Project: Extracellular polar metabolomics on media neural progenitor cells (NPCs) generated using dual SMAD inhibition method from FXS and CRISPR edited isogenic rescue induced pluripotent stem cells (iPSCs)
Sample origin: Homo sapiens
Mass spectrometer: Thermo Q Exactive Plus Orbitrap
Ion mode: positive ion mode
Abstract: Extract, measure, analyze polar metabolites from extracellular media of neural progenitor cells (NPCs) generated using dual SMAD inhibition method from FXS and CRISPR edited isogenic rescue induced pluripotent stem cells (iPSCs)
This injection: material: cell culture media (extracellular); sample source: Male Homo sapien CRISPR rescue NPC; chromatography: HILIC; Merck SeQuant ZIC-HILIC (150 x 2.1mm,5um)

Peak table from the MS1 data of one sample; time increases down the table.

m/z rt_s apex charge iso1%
123.059 885 4.3e4 - -
142.142 885 4.2e4 - -
112.039 885 4.0e4 - -
352.921 886 4.1e4 - -
293.934 886 3.9e4 - -
197.008 886 3.1e4 - -
178.072 887 4.8e4 - -
130.134 887 4.4e4 - -
178.035 887 4.0e4 - -
182.129 889 5.4e4 - -
115.050 889 4.6e4 - -
200.092 889 3.7e4 - -
154.123 889 2.9e4 - -
118.082 890 6.5e4 - -
197.092 892 4.9e4 - -
313.175 892 3.8e4 - -
338.908 892 3.5e4 - -
370.981 893 4.1e4 - -
105.106 895 7.4e4 - -
164.930 895 4.6e4 - -
316.189 895 4.3e4 - -
126.103 896 3.0e5 - -
103.123 896 4.8e4 - -
107.070 896 4.1e4 - -
75.058 896 4.0e4 - -
100.040 898 5.8e4 - -
365.206 898 4.0e4 - -
152.107 898 3.7e4 - -
117.066 898 3.7e4 - -
118.082 899 7.0e4 - -
337.933 899 5.4e4 - -
231.181 899 4.7e4 - -
212.084 899 4.2e4 - -
128.082 899 3.9e4 - -
121.076 899 3.3e4 - -
278.903 899 3.3e4 - -
198.112 900 4.6e4 - -
149.060 900 3.5e4 - -
184.097 900 3.4e4 - -
250.093 902 4.4e4 - -
